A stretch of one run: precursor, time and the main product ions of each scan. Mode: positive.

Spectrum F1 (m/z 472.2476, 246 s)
124.075:36 166.088:37 168.064:77 180.101:999 181.103:112 303.169:95 345.175:36 347.161:155 348.165:38 469.312:29

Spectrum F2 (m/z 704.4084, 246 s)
166.084:23 180.101:999 181.106:71 305.186:119 306.197:36 343.114:24 400.224:165 401.227:64 577.263:29 702.360:35

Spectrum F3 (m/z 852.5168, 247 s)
133.083:43 180.102:135 237.147:37 247.107:56 305.186:121 458.220:44 552.175:93 753.505:44 850.367:43 852.510:999

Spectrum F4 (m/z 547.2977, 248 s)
180.101:375 221.139:55 349.178:60 393.209:121 403.109:58 406.157:71 438.244:55 545.285:402 545.621:182 547.290:999

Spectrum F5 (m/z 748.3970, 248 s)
180.102:999 181.105:101 305.186:176 306.188:47 444.211:157 445.217:35

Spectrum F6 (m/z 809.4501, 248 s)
133.084:98 177.108:92 293.188:69 305.183:129 798.945:73 806.340:86 806.425:158 806.936:147 807.441:107 809.442:999

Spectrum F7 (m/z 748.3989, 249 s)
180.101:999 181.104:112 305.185:175 306.190:31 444.211:128 445.217:45

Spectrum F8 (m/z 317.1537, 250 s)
83.084:938 126.090:999 206.046:339 224.056:277 236.060:341 242.067:163 254.069:175 255.106:160 268.085:214 272.077:240

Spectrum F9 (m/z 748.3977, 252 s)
116.069:54 180.101:999 181.104:95 187.145:61 303.170:254 304.171:64 305.182:125 306.189:41 317.112:38 444.211:115

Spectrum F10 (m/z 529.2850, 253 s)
86.094:68 130.064:999 131.066:118 166.088:101 180.101:157 273.122:95 275.138:214 276.142:95 400.223:725 401.227:246

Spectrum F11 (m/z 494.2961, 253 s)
396.327:459 397.329:175 398.335:28 414.336:999 415.342:309 416.343:33 494.295:92

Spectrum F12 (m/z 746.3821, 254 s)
180.101:999 181.103:124 303.170:80 304.176:24 305.186:221 306.189:48 444.212:149 445.215:35

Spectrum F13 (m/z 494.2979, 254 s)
180.101:32 396.326:466 397.328:130 398.333:21 414.337:999 415.342:272 416.344:39 494.293:60

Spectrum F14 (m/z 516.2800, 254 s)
126.089:13 161.135:11 180.099:43 213.124:38 222.112:11 396.327:370 397.331:96 398.328:13 419.308:10 516.276:999

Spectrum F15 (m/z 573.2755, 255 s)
130.064:963 131.067:108 180.101:262 317.113:642 318.112:79 319.127:145 426.201:294 427.207:121 444.214:999 445.215:291

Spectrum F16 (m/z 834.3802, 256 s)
180.102:999 181.105:83 305.185:188 306.196:38 530.194:248 531.196:110 532.198:33 622.028:25

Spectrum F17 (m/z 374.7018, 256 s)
136.041:75 180.101:999 181.105:215 273.126:56 297.987:77 301.117:126 303.175:57 303.209:56 319.123:49 373.173:52

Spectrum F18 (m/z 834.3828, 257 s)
180.101:999 181.104:97 305.185:210 306.187:39 530.196:301 531.196:79 532.195:26

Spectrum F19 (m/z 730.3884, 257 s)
180.102:642 303.169:141 313.115:236 355.233:164 480.218:155 481.217:161 588.274:185 605.302:999 606.302:303 712.368:157

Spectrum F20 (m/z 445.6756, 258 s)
136.061:23 180.102:153 293.206:20 300.112:20 305.058:32 329.127:28 428.311:44 430.331:999 431.333:152

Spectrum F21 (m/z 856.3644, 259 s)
180.102:182 181.108:55 305.185:54 405.134:52 492.211:41 552.175:999 553.178:304 554.178:123 853.289:53 853.439:51

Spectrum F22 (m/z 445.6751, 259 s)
128.075:39 151.037:41 168.100:46 180.101:105 273.215:77 319.128:39 328.094:38 430.331:999 431.329:220 443.293:32

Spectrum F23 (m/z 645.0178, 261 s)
120.079:319 164.074:303 180.102:999 243.166:443 500.240:323 502.248:501 518.254:381 625.330:330 643.323:622 645.011:968

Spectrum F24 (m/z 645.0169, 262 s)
243.168:577 305.187:740 404.691:403 500.235:879 501.240:668 518.256:433 626.220:439 643.243:830 643.339:999 645.020:915

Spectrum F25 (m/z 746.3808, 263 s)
180.102:206 275.173:135 344.168:112 444.215:199 454.194:140 468.250:202 593.336:655 594.332:229 744.369:134 746.379:999

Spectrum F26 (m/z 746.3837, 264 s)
180.101:33 275.176:128 293.187:30 454.198:172 455.203:63 593.330:45 728.360:68 729.365:33 744.360:92 746.377:999

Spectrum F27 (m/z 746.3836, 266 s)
180.102:50 275.176:118 293.184:46 410.210:26 454.197:160 455.201:54 728.366:39 729.374:26 744.360:121 746.376:999

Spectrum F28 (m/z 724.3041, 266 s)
130.064:369 180.102:314 207.062:76 402.072:76 430.231:90 431.232:84 595.240:999 596.243:263 597.240:88 724.307:101

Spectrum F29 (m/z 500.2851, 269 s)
180.104:36 380.331:920 381.333:275 382.340:66 500.281:999

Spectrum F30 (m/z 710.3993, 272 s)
166.085:57 180.104:157 293.128:78 583.350:90 585.308:151 586.313:127 588.176:51 708.386:125 708.428:231 710.391:999

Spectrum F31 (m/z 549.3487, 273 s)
126.090:61 180.100:82 299.174:455 300.183:999 301.188:400 424.260:717 425.265:273 426.276:447 427.279:152 549.344:541

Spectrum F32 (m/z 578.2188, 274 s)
126.090:94 180.102:153 297.126:66 435.119:523 436.117:198 453.128:999 454.133:342 455.178:82 491.200:75 578.215:115

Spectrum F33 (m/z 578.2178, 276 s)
126.094:130 180.102:105 181.106:79 195.957:83 275.172:81 301.158:91 435.116:634 453.130:999 454.132:414 455.125:97

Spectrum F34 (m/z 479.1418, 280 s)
108.083:37 180.047:59 210.089:31 238.075:32 253.098:34 266.068:59 281.092:999 282.095:182 299.104:498 300.105:136

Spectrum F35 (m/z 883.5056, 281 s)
180.103:67 466.233:96 468.240:41 589.306:60 591.318:999 592.319:333 593.333:147 758.414:54 881.487:58 883.494:410

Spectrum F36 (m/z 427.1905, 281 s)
180.101:67 265.059:62 327.139:37 347.177:118 363.159:55 391.120:36 391.164:999 392.169:270 409.176:629 410.178:235

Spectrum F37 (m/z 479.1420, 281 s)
83.084:81 168.100:57 238.077:58 267.083:65 281.092:999 282.097:165 299.103:323 300.103:84 477.244:73 477.304:81

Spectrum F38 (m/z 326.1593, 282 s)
151.100:50 180.100:999 181.103:99 212.061:50 222.044:239 238.034:67 240.057:292 241.054:55 258.065:229 304.926:52

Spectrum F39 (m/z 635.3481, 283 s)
148.074:39 180.099:124 202.083:145 203.085:37 204.063:62 327.165:145 328.169:65 331.163:999 332.165:253 347.159:29

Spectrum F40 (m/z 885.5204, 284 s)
468.250:99 469.247:38 581.341:30 591.321:85 593.330:151 594.333:82 760.433:79 761.417:36 883.497:182 885.518:999

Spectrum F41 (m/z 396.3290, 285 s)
81.071:5 98.095:10 145.102:6 147.077:6 157.102:6 163.073:6 164.141:17 166.159:11 171.116:7 396.326:999

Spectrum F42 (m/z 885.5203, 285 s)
468.249:59 581.334:40 591.317:56 593.332:132 594.337:84 760.431:70 761.436:32 881.481:29 883.499:131 885.512:999

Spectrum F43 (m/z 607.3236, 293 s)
124.078:94 133.085:112 146.089:117 177.113:127 180.102:138 293.189:88 301.154:999 302.156:151 303.170:162 410.210:123

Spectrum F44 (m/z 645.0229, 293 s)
89.058:999 133.084:573 144.077:368 146.097:372 175.085:414 180.100:744 188.105:673 210.116:389 280.154:380 643.296:397

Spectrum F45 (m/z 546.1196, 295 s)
464.089:71 490.294:138 491.304:85 492.084:229 493.091:80 510.093:999 511.096:297 528.102:747 529.109:225 546.112:284

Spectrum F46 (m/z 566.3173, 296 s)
73.026:97 89.058:248 102.068:119 133.084:296 144.077:104 166.089:99 548.300:148 563.352:90 564.291:90 566.309:999

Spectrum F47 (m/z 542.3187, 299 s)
331.070:62 349.081:45 456.082:57 464.090:50 467.084:59 492.083:295 510.094:999 511.097:138 528.104:642 529.111:79

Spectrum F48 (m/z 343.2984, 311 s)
95.085:153 107.087:48 135.115:56 180.100:52 183.170:153 240.232:999 241.238:180 272.078:61 315.050:140 316.051:52

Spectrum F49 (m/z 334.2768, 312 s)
69.067:56 80.048:682 84.960:38 96.043:40 97.063:33 97.102:59 101.063:33 105.069:91 232.110:40 334.275:999

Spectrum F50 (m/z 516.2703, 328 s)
429.230:228 430.239:27 447.240:301 448.245:71 465.252:999 466.256:240 467.258:34 475.236:21 493.243:41

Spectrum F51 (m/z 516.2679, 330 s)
429.231:327 430.238:72 447.241:326 448.245:131 465.253:999 466.257:270 467.257:87 469.252:44 484.264:43 493.245:38

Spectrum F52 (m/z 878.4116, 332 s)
308.126:999 309.129:181 326.136:136 593.260:57

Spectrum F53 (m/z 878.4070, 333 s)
308.125:999 309.128:167 326.137:166 327.141:24 593.263:61 594.267:28

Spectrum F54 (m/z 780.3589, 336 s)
83.085:25 294.879:27 438.239:28 578.089:27 762.351:79 763.326:41 780.350:999

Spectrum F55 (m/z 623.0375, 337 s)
393.969:137 413.977:92 415.972:121 455.990:134 475.997:141 477.989:291 540.005:897 541.008:92 558.018:236 623.032:999

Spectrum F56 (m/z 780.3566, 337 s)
157.086:41 422.519:29 723.228:34 762.348:95 763.359:34 778.417:31 780.349:999

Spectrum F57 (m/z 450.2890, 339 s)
232.133:894 233.137:127 250.145:999 251.148:128 304.156:68 305.153:50 309.256:56 322.166:82 373.276:45 413.266:697

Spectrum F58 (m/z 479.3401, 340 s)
131.087:56 287.198:70 411.221:80 429.233:57 435.248:999 436.251:238 443.243:55 447.242:88 448.247:101 449.255:73

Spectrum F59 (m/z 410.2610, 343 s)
199.143:231 309.256:745 310.262:441 355.262:999 356.269:358 373.268:519 374.282:292 392.251:618 392.748:367 401.252:632

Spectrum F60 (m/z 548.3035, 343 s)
429.232:44 447.247:48 465.253:39 510.093:60 511.101:38 512.279:41 528.106:58 530.288:164 531.292:38 548.297:999

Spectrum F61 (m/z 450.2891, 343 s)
232.132:482 233.135:172 246.148:86 250.143:999 251.146:136 264.160:192 413.265:702 414.270:88 415.224:93 433.235:92

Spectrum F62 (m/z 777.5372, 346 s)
325.254:202 326.259:35 335.238:27 353.246:85 354.249:27 371.258:999 372.261:247 373.266:58 389.268:214 390.270:48

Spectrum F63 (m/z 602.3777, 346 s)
371.259:119 372.264:50 408.241:171 409.243:62 417.248:162 417.755:61 426.253:999 426.754:537 427.253:250 602.371:234

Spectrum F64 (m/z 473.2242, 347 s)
409.200:64 427.216:554 428.216:122 433.236:105 445.226:999 446.229:415 447.228:65 463.236:234 464.239:84 471.308:684

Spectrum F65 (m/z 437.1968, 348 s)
105.069:52 186.130:38 245.125:41 260.770:31 303.118:104 380.329:43 392.323:29 435.248:29 437.194:999

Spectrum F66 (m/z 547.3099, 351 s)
339.264:228 492.307:423 493.318:208 510.096:190 520.290:317 520.789:189 528.796:196 532.308:999 533.299:273 545.345:384

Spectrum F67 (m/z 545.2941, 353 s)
309.258:241 355.265:263 459.762:215 526.316:660 527.280:454 527.314:245 527.781:277 536.283:474 536.786:299 545.289:999

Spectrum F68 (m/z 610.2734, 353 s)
538.288:108 564.263:474 565.264:228 582.273:999 583.279:635 584.284:225 600.286:402 601.293:224 602.297:103 610.270:111

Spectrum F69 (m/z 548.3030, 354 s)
309.258:21 459.763:16 460.261:13 512.277:35 527.277:15 527.780:15 530.288:101 531.291:35 546.251:14 548.298:999

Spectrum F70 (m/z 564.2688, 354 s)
249.188:41 341.164:42 441.219:42 442.231:58 466.213:48 549.303:45 561.272:71 561.343:99 562.338:49 564.266:999

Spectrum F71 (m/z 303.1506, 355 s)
105.070:173 109.098:141 145.098:161 147.119:181 237.087:190 265.125:149 274.132:652 283.135:824 291.132:247 292.142:999

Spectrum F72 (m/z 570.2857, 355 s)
204.185:33 267.119:33 311.201:35 438.200:38 449.255:36 524.266:29 526.295:45 549.262:39 568.262:203 570.280:999

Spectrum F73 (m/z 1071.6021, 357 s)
524.301:57 546.114:46 546.282:999 547.286:506 548.295:552 549.300:233 553.309:43 1069.569:49 1071.594:38

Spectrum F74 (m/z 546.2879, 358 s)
136.037:12 145.100:16 338.256:10 393.241:12 528.101:17 528.273:227 529.271:59 530.293:39 531.294:25 546.283:999

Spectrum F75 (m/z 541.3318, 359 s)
133.102:296 148.039:498 166.050:999 245.152:239 325.251:379 337.249:376 355.269:248 371.259:498 528.280:768 538.337:407

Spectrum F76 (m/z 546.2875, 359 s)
213.125:26 449.258:30 510.095:77 517.236:27 528.277:190 529.105:24 529.277:74 530.287:95 531.283:55 546.283:999

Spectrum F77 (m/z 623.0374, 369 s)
393.968:127 413.974:84 415.974:113 455.990:106 475.993:167 477.989:262 540.005:782 541.009:90 558.014:222 623.032:999

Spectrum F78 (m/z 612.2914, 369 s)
548.265:91 566.281:556 567.281:196 584.290:999 585.292:469 586.296:193 602.299:338 604.297:87 609.400:164 610.373:92

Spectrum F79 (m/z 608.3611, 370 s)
540.295:41 548.264:229 549.283:71 566.280:590 567.286:150 584.225:46 584.288:999 585.294:330 602.302:199 603.296:50

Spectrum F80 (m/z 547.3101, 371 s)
339.268:141 492.311:999 493.315:405 494.316:81 510.322:88 520.290:283 520.790:196 529.296:188 529.797:120 532.305:232

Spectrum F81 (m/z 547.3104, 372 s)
339.267:175 492.311:999 493.316:363 520.292:225 520.792:155 529.295:203 529.796:154 532.306:249 538.299:127 547.303:114

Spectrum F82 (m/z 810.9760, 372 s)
492.311:999 493.317:293 494.314:79 510.324:633 511.326:315 512.326:56 528.331:729 529.335:193 530.341:62 547.309:67

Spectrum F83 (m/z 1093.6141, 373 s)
528.329:233 565.348:100 566.285:201 570.282:106 572.296:280 829.937:224 830.446:250 830.948:120 1091.588:339 1093.605:999

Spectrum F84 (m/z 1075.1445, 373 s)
492.311:83 493.316:29 510.321:57 528.333:87 529.336:29 548.299:216 549.303:73 550.314:999 551.317:291 552.320:42

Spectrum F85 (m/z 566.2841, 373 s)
449.671:21 498.584:20 542.277:28 549.286:26 556.269:28 557.775:21 563.230:82 564.238:62 564.334:34 566.278:999

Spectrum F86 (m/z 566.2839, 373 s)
107.085:26 166.048:20 224.038:20 492.316:21 557.771:17 563.230:37 563.353:49 564.232:46 564.362:31 566.280:999

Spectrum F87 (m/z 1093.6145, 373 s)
510.320:81 511.322:96 528.325:154 566.270:80 572.296:262 829.942:229 830.439:232 830.943:166 1091.600:264 1093.605:999

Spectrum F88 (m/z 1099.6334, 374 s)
492.310:101 550.319:88 570.284:175 571.289:58 572.296:999 573.301:399 574.305:72 577.359:43 1095.607:141 1099.626:153

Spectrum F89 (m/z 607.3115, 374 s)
548.264:83 564.264:266 565.257:91 566.279:628 567.278:199 582.269:307 583.272:85 584.292:999 585.296:303 602.304:246

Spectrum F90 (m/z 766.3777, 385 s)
277.910:60 483.164:61 766.371:999

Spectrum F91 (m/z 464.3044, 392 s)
95.082:32 143.085:25 148.037:30 166.049:37 218.120:28 232.133:999 233.138:174 250.143:730 251.145:171 318.173:51

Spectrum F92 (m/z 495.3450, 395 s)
238.101:227 292.153:142 306.128:156 320.147:274 338.157:707 339.156:111 380.202:999 381.206:122 406.179:697 407.182:104

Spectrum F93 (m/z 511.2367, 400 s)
175.155:57 292.129:53 301.135:66 338.257:54 451.228:53 452.217:94 475.258:174 493.264:99 494.278:80 511.233:999

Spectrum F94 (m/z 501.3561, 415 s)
397.241:215 398.250:70 415.251:691 416.256:150 433.262:791 434.263:194 451.272:999 452.275:245 470.292:74 499.331:50

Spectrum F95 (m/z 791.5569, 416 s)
359.295:30 415.251:312 416.255:90 433.263:496 434.265:124 451.273:999 452.277:287 453.284:44 455.266:31 791.550:755

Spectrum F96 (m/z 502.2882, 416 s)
397.241:256 398.242:90 415.251:523 416.255:158 433.263:787 434.265:223 435.267:40 451.273:999 452.278:293 453.275:41

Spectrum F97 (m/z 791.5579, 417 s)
359.290:44 415.253:305 416.257:76 421.258:30 433.262:447 434.268:87 451.273:999 452.279:220 453.276:38 791.550:928

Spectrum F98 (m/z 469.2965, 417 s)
69.070:46 85.027:59 98.983:629 144.098:41 155.010:999 156.014:45 173.024:48 421.271:257 422.273:62 451.271:70

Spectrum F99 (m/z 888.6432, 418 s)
323.272:32 341.284:113 342.291:45 494.327:999 495.331:363 496.333:69 512.336:542 513.338:173 514.346:59

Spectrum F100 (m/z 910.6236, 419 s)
494.321:34 512.336:41 522.306:258 522.807:251 523.306:82 531.318:51 531.815:59 534.318:999 535.320:313 536.322:94

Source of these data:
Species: Homo sapiens
Mass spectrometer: maXis
Preparation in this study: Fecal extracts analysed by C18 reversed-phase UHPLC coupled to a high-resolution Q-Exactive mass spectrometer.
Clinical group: Crohn's disease
Material: feces
Study: IBD Severity Part 2 Human Samples
Tags: Human, IBD, Fecal, Serum
